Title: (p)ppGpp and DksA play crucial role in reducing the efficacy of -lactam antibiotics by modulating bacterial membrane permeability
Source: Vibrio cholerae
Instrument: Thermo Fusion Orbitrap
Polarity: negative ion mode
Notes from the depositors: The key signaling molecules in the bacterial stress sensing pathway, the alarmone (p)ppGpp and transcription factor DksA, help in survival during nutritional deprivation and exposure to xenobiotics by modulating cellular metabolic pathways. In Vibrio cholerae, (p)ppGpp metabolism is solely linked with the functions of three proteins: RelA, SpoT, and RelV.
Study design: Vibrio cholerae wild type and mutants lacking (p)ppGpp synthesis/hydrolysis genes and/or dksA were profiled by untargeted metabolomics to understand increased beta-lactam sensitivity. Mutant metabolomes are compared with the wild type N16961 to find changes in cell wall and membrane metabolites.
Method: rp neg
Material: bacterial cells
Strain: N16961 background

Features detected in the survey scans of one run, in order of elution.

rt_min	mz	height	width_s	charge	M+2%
11.60	204.993	8.5e3	105	-	-
11.60	637.011	7.1e3	44	-	-
11.60	617.004	6.2e3	11	-	-
11.60	508.986	5.9e3	28	-	-
11.60	470.989	5.8e3	25	-	-
11.60	381.019	5.4e3	7	-	-
11.60	545.005	5.0e3	18	-	-
11.63	367.231	2.8e4	14	1	-
11.63	353.143	2.7e4	6	-	-
11.63	440.151	1.7e4	7	-	-
11.63	300.992	1.2e4	123	-	-
11.63	672.470	1.1e4	48	-	-
11.63	236.999	1.1e4	75	-	-
11.63	289.008	8.5e3	98	-	-
11.63	533.042	7.8e3	53	-	-
11.63	468.993	7.8e3	39	-	-
11.63	420.992	7.7e3	41	-	-
11.63	382.995	7.3e3	41	-	-
11.63	449.006	7.1e3	41	-	-
11.63	531.026	7.0e3	41	-	-
11.63	579.027	6.6e3	41	-	-
11.63	146.987	6.5e3	105	-	-
11.63	651.026	6.4e3	22	-	-
11.63	285.001	6.4e3	41	-	-
11.63	220.984	6.1e3	34	-	-
11.63	157.051	5.8e3	51	-	-
11.63	205.009	5.7e3	18	-	-
11.63	631.003	5.6e3	14	-	-
11.63	351.045	5.4e3	9	-	-
11.63	266.990	5.1e3	25	-	-
11.63	723.498	5.1e3	16	-	-
11.63	609.037	4.1e3	16	-	-
11.66	273.017	2.6e4	139	-	-
11.66	415.001	9.6e3	50	-	-
11.66	293.176	9.1e3	16	-	-
11.66	429.017	7.0e3	30	-	-
11.66	535.001	6.9e3	62	-	-
11.66	701.024	6.7e3	12	-	-
11.66	693.327	6.6e3	13	-	-
11.66	142.992	6.6e3	94	-	-
11.66	525.018	6.5e3	20	-	-
11.66	436.986	6.2e3	44	-	-
11.66	262.976	6.1e3	27	-	-
11.66	683.708	6.0e3	13	-	-
11.66	298.996	5.7e3	20	-	-
11.66	598.997	5.3e3	30	-	-
11.66	607.021	5.0e3	25	-	-
11.70	321.220	2.1e4	7	-	-
11.70	192.989	1.6e4	62	-	-
11.70	294.982	1.5e4	105	-	-
11.70	802.473	1.3e4	23	1	-
11.70	577.276	1.3e4	7	-	-
11.70	212.996	1.2e4	76	-	-
11.70	191.014	1.2e4	115	-	-
11.70	332.998	1.1e4	76	-	-
11.70	320.998	1.1e4	78	-	-
11.70	419.033	1.0e4	48	-	-
11.70	383.015	9.2e3	89	-	-
11.70	688.275	7.6e3	28	-	-
11.70	301.012	7.5e3	75	-	-
11.70	334.993	6.8e3	20	-	-
11.70	302.987	6.7e3	103	-	-
11.70	563.016	6.6e3	20	-	-
11.70	645.019	6.0e3	32	-	-
11.70	649.011	5.4e3	32	-	-
11.70	366.984	5.2e3	16	-	-
11.70	143.035	4.5e3	14	-	-
11.70	647.015	4.2e3	9	-	-
11.72	387.026	1.6e4	75	-	-
11.72	337.029	1.4e4	76	-	-
11.72	262.992	1.2e4	66	-	-
11.72	255.026	1.2e4	59	-	-
11.72	351.009	1.2e4	96	-	-
11.72	319.003	1.0e4	48	-	-
11.72	190.994	1.0e4	101	-	-
11.72	272.981	1.0e4	44	-	-
11.72	127.001	1.0e4	39	-	-
11.72	206.989	9.2e3	57	-	-
11.72	515.015	8.4e3	35	-	-
11.72	458.989	8.3e3	90	-	-
11.72	369.036	8.0e3	98	-	-
11.72	599.014	7.9e3	57	-	-
11.72	128.997	7.6e3	85	-	-
11.72	379.001	7.2e3	37	-	-
11.72	633.036	7.1e3	43	-	-
11.72	447.027	6.8e3	43	-	-
11.72	152.997	6.3e3	82	-	-
11.72	374.990	6.3e3	25	-	-
11.72	367.003	6.3e3	73	-	-
11.72	463.002	6.1e3	14	-	-
11.72	426.982	5.6e3	34	-	-
11.72	322.977	5.4e3	39	-	-
11.72	306.983	5.1e3	14	-	-
11.75	746.452	2.2e4	23	-	-
11.75	159.007	1.6e4	101	-	-
11.75	250.995	1.4e4	78	-	-
11.75	162.999	1.4e4	80	-	-
11.75	336.994	1.3e4	60	-	-
11.75	268.986	1.3e4	99	-	-
11.75	133.008	8.6e3	68	-	-
11.75	118.927	8.5e3	80	-	-
11.75	257.006	8.4e3	64	-	-
11.75	150.999	8.1e3	101	-	-
11.75	348.993	7.6e3	83	-	-
11.75	417.000	7.6e3	37	-	-
11.75	186.999	7.6e3	28	-	-
11.75	380.999	7.2e3	14	-	-
11.75	235.000	7.1e3	59	-	-
11.75	92.996	7.0e3	16	-	-
11.75	415.021	6.8e3	32	-	-
11.75	231.006	6.4e3	20	-	-
11.75	269.002	6.2e3	11	-	-
11.75	148.919	6.2e3	48	-	-
11.75	466.997	5.9e3	23	-	-
11.75	242.986	5.6e3	62	-	-
11.78	244.986	3.2e4	57	-	-
11.78	824.468	3.0e4	25	-	-
11.78	170.987	1.0e4	76	-	-
11.78	173.003	9.0e3	43	-	-
11.78	828.489	8.0e3	16	-	-
11.78	174.999	7.1e3	89	-	-
11.78	236.979	6.9e3	34	-	-
11.81	180.989	2.1e4	62	-	-
11.81	168.989	2.0e4	59	-	-
11.81	223.020	1.6e4	98	-	-
11.81	118.992	1.2e4	50	-	-
11.81	94.995	1.1e4	117	-	-
11.81	401.006	9.2e3	55	-	-
11.81	354.983	8.7e3	96	-	-
11.81	676.493	6.8e3	7	-	-
11.84	117.929	3.2e4	85	-	-
11.84	671.466	3.2e4	52	-	-
11.84	379.156	2.1e4	25	-	-
11.84	218.989	1.4e4	46	-	-
11.84	815.507	1.2e4	14	-	-
11.84	139.076	1.2e4	30	-	-
11.84	222.984	1.1e4	60	-	-
11.84	304.987	1.1e4	101	-	-
11.84	132.942	1.0e4	43	-	-
11.84	835.441	8.9e3	13	-	-
11.84	808.422	8.7e3	13	-	-
11.84	274.996	7.4e3	66	-	-
11.84	183.007	5.0e3	14	-	-
11.87	469.284	2.7e4	11	-	-
11.87	886.438	2.5e4	18	1	-
11.87	113.926	2.4e4	75	-	-
11.87	773.471	2.2e4	19	-	-
11.87	849.445	2.2e4	16	1	-
11.87	777.504	2.2e4	18	1	-
11.87	850.483	2.0e4	16	1	-
11.87	159.979	1.9e4	69	-	-
11.87	912.454	1.9e4	14	1	-
11.87	173.926	1.8e4	27	-	-
11.87	176.960	1.7e4	29	-	-
11.87	98.939	1.5e4	62	-	-
11.87	813.490	1.4e4	19	1	-
11.87	772.469	1.4e4	13	-	-
11.87	761.459	1.4e4	19	-	-
11.87	799.487	1.3e4	13	-	-
11.87	747.456	1.1e4	18	-	-
11.87	855.462	1.0e4	18	-	-
11.87	917.433	9.8e3	11	-	-
11.87	212.979	9.2e3	82	-	-
11.87	365.141	9.1e3	21	-	-
11.87	441.127	8.1e3	14	-	-
11.87	777.446	8.0e3	11	-	-
11.87	145.923	7.9e3	43	-	-
11.87	208.984	7.4e3	53	-	-
11.87	130.929	7.0e3	32	-	-
11.87	455.143	6.6e3	11	-	-
11.87	224.999	5.1e3	39	-	-
11.90	825.471	2.2e4	25	1	-
11.90	82.954	1.9e4	32	-	-
11.90	128.950	1.5e4	73	-	-
11.90	114.934	1.5e4	91	-	-
11.90	434.872	1.3e4	18	-	-
11.90	133.923	1.2e4	57	-	-
11.90	814.437	1.2e4	20	-	-
11.90	176.952	1.1e4	27	-	-
11.90	200.998	1.1e4	62	-	-
11.90	748.449	7.2e3	13	-	-
11.90	243.890	6.9e3	14	-	-
11.90	260.902	6.6e3	25	-	-
11.90	980.442	6.6e3	9	-	-
11.93	178.949	3.0e4	34	-	-
11.93	160.976	2.8e4	48	-	-
11.93	663.481	1.6e4	30	-	-
11.93	129.936	1.5e4	32	-	-
11.93	117.919	1.4e4	64	-	-
11.93	233.861	1.3e4	12	-	-
11.93	871.475	1.0e4	23	-	-
11.93	126.881	1.0e4	21	-	-
11.93	954.426	9.5e3	14	-	-
11.93	892.454	8.2e3	9	-	-
11.93	918.471	7.9e3	7	-	-
11.93	841.458	6.7e3	14	-	-
11.93	322.887	6.3e3	23	-	-
11.93	203.886	5.9e3	12	-	-
11.93	804.466	5.6e3	9	-	-
11.93	398.865	5.5e3	14	-	-
11.96	321.211	3.3e4	14	-	-
11.96	164.836	1.7e4	14	-	-
11.96	328.881	1.7e4	21	-	-
11.96	502.860	1.6e4	18	-	-
11.96	148.950	1.4e4	50	-	-
11.96	218.982	1.4e4	29	-	-
11.96	140.868	1.3e4	16	-	-
11.96	144.904	1.2e4	23	-	-
11.96	362.873	1.1e4	21	-	-
11.96	146.901	1.1e4	16	-	-
11.96	172.868	1.0e4	14	-	-
11.96	279.867	8.9e3	20	-	-
11.96	330.878	8.3e3	20	-	-
11.96	396.868	8.1e3	25	-	-
11.96	154.898	8.0e3	23	-	-
11.96	119.907	7.3e3	32	-	-
11.96	296.882	6.9e3	18	-	-
11.96	554.869	6.2e3	18	-	-
11.96	486.882	6.0e3	20	-	-
11.96	384.994	5.7e3	16	-	-
11.96	218.934	5.6e3	25	-	-
11.99	321.904	3.1e4	25	-	-
11.99	176.826	2.9e4	9	-	-
11.99	130.983	2.4e4	80	-	-
11.99	182.859	2.2e4	18	-	-
11.99	182.861	1.9e4	12	-	-
11.99	389.892	1.8e4	27	-	-
11.99	294.885	1.8e4	21	-	-
11.99	799.454	1.7e4	21	1	-
11.99	570.847	1.6e4	21	-	-
11.99	305.927	1.2e4	21	-	-
11.99	302.899	1.2e4	28	-	-
11.99	167.932	1.2e4	23	-	-
11.99	184.858	1.1e4	18	-	-
11.99	102.932	1.1e4	68	-	-
11.99	338.894	9.2e3	25	-	-
11.99	235.858	8.3e3	14	-	-
11.99	207.837	6.5e3	12	-	-
11.99	290.934	6.3e3	25	-	-
11.99	464.856	5.6e3	28	-	-
12.02	181.917	2.5e4	28	-	-
12.02	199.849	1.7e4	12	-	-
12.02	430.860	1.6e4	23	-	-
12.02	190.891	1.5e4	23	-	-
12.02	873.491	1.5e4	21	1	-
12.02	638.834	1.2e4	21	-	-
12.02	185.911	1.0e4	27	-	-
12.02	492.899	1.0e4	28	-	-
12.02	163.897	9.7e3	23	-	-
12.02	199.851	8.9e3	11	-	-
12.02	112.940	8.8e3	34	-	-
12.02	278.908	8.7e3	27	-	-
12.02	246.937	8.5e3	27	-	-
12.02	388.874	8.1e3	41	-	-
12.02	201.889	7.9e3	11	-	-
12.02	387.115	7.6e3	52	-	-
12.02	183.914	7.4e3	25	-	-
12.02	515.838	7.2e3	20	-	-
12.02	586.821	5.7e3	25	-	-
12.02	319.890	5.6e3	20	-	-
12.05	576.864	3.2e4	25	-	-
12.05	208.936	2.5e4	30	-	-
12.05	156.930	2.5e4	32	-	-
12.05	200.920	2.3e4	32	-	-
12.05	356.924	2.0e4	20	-	-
12.05	188.894	1.8e4	25	-	-
12.05	457.879	1.7e4	25	-	-
12.05	202.918	1.6e4	32	-	-
12.05	155.010	1.5e4	87	-	-
12.05	498.848	1.4e4	20	-	-
12.05	334.898	1.3e4	28	-	-
12.05	545.229	1.2e4	27	-	-
12.05	566.835	1.2e4	21	-	-
12.05	571.245	1.1e4	23	-	-
12.05	114.990	9.6e3	41	-	-
12.05	899.506	9.4e3	21	-	-
12.05	344.912	8.8e3	41	-	-
12.05	286.970	8.7e3	23	-	-
12.05	394.853	8.4e3	30	-	-
12.05	450.263	7.4e3	14	-	-
12.05	258.878	6.5e3	23	-	-
12.05	318.852	5.5e3	18	-	-
12.08	463.896	2.3e4	39	-	-
12.08	436.877	2.1e4	28	-	-
12.08	266.910	1.7e4	34	-	-
12.08	317.892	1.7e4	16	-	-
12.08	158.928	1.5e4	37	-	-
12.08	525.867	1.4e4	27	-	-
12.08	234.912	1.4e4	30	-	-
12.08	456.863	1.2e4	28	-	-
12.08	249.905	1.2e4	23	-	-
12.08	320.887	1.1e4	50	-	-
12.08	593.854	9.7e3	25	-	-
12.08	453.868	9.5e3	30	-	-
12.08	634.823	8.5e3	28	-	-
12.08	336.895	8.0e3	28	-	-
12.08	198.932	7.9e3	30	-	-
12.08	256.881	7.7e3	28	-	-
12.08	284.925	7.7e3	32	-	-
12.08	406.881	7.5e3	34	-	-
12.08	560.886	7.3e3	27	-	-
12.08	661.842	7.0e3	18	-	-
12.08	386.861	6.9e3	25	-	-
12.08	702.811	6.2e3	21	-	-
12.08	401.853	5.5e3	32	-	-
12.08	601.266	5.4e3	12	-	-
12.08	628.874	5.3e3	20	-	-
12.08	473.853	4.9e3	23	-	-
12.08	426.848	4.5e3	20	-	-
12.11	543.213	3.1e4	28	1	-
12.11	614.274	2.7e4	21	2	-
12.11	402.885	2.0e4	25	-	-
12.11	374.907	1.7e4	50	-	-
12.11	531.884	1.5e4	35	-	-
12.11	627.282	1.5e4	23	2	-
12.11	110.943	1.4e4	34	-	-
12.11	324.869	1.2e4	23	-	-
12.11	370.887	1.1e4	35	-	-
12.11	384.863	1.1e4	46	-	-
12.11	404.882	1.0e4	28	-	-
12.11	660.825	9.7e3	25	-	-
12.11	352.912	9.4e3	37	-	-
12.11	521.855	9.1e3	23	-	-
12.11	392.856	8.8e3	27	-	-
12.11	412.899	8.2e3	28	-	-
12.11	396.891	7.8e3	35	-	-
12.11	326.866	7.4e3	28	-	-
12.11	706.822	7.0e3	20	-	-
12.11	419.875	6.8e3	20	-	-
12.11	114.939	4.5e3	25	-	-
12.14	424.912	1.5e4	28	-	-
12.14	385.880	1.5e4	32	-	-
12.14	91.014	1.5e4	16	-	-
12.14	592.838	1.3e4	25	-	-
12.14	162.940	1.2e4	36	-	-
12.14	268.907	1.0e4	34	-	-
12.14	728.813	8.7e3	16	-	-
12.14	276.924	8.2e3	32	-	-
12.14	244.948	7.7e3	25	-	-
12.14	270.906	7.7e3	28	-	-
12.14	358.861	6.5e3	32	-	-
12.14	447.910	6.2e3	25	-	-
12.14	339.883	6.0e3	35	-	-
12.14	387.877	5.5e3	41	-	-
12.14	364.939	5.2e3	28	-	-
12.14	514.821	4.6e3	9	-	-
12.17	104.954	3.2e4	55	-	-
12.17	462.880	2.1e4	35	-	-
12.17	243.956	1.7e4	44	-	-
12.17	644.852	1.5e4	28	-	-
12.17	598.855	1.5e4	34	-	-
12.17	411.882	1.5e4	41	-	-
12.17	524.850	1.3e4	27	-	-
12.17	479.870	9.5e3	37	-	-
12.17	328.904	8.6e3	34	-	-
12.17	296.891	8.2e3	50	-	-
12.17	520.838	6.7e3	30	-	-
12.17	712.839	6.6e3	35	-	-
12.17	541.840	6.6e3	27	-	-
12.17	376.904	6.0e3	35	-	-
12.17	298.888	5.9e3	44	-	-
12.20	294.954	3.2e4	43	-	-
12.20	401.926	2.2e4	62	-	-
12.20	582.881	2.1e4	41	-	-
12.20	530.867	2.1e4	37	-	-
12.20	157.012	2.0e4	44	-	-
12.20	400.910	1.7e4	30	-	-
12.20	379.931	1.2e4	32	-	-
12.20	91.013	1.2e4	14	-	-
12.20	311.944	1.0e4	48	-	-
12.20	599.871	9.8e3	41	-	-
12.20	228.964	9.1e3	46	-	-
12.20	430.929	9.0e3	41	-	-
12.20	452.851	8.1e3	30	-	-
12.20	438.874	7.8e3	27	-	-
12.20	640.840	7.1e3	30	-	-
12.20	201.906	5.0e3	39	-	-
12.20	650.796	4.8e3	21	-	-
12.23	306.919	3.2e4	55	-	-
12.23	264.935	2.1e4	39	-	-
12.23	504.865	1.7e4	35	-	-
12.23	174.002	1.6e4	52	-	-
12.23	216.937	1.1e4	32	-	-
12.23	170.944	1.1e4	46	-	-
12.23	194.924	1.1e4	48	-	-
12.23	349.912	1.0e4	35	-	-
12.23	537.901	8.9e3	58	-	-
12.23	615.845	8.0e3	27	-	-
12.23	254.906	7.2e3	37	-	-
12.23	316.875	6.2e3	50	-	-
12.23	582.809	5.8e3	21	-	-
12.23	296.951	5.6e3	20	-	-
12.23	447.919	5.4e3	53	-	-
12.23	145.950	5.3e3	55	-	-
12.23	546.841	4.6e3	16	-	-
12.23	594.844	4.0e3	12	-	-
12.23	407.871	3.8e3	34	-	-
12.26	394.892	3.1e4	43	-	-
12.26	650.868	1.2e4	34	-	-
12.26	308.916	1.1e4	43	-	-
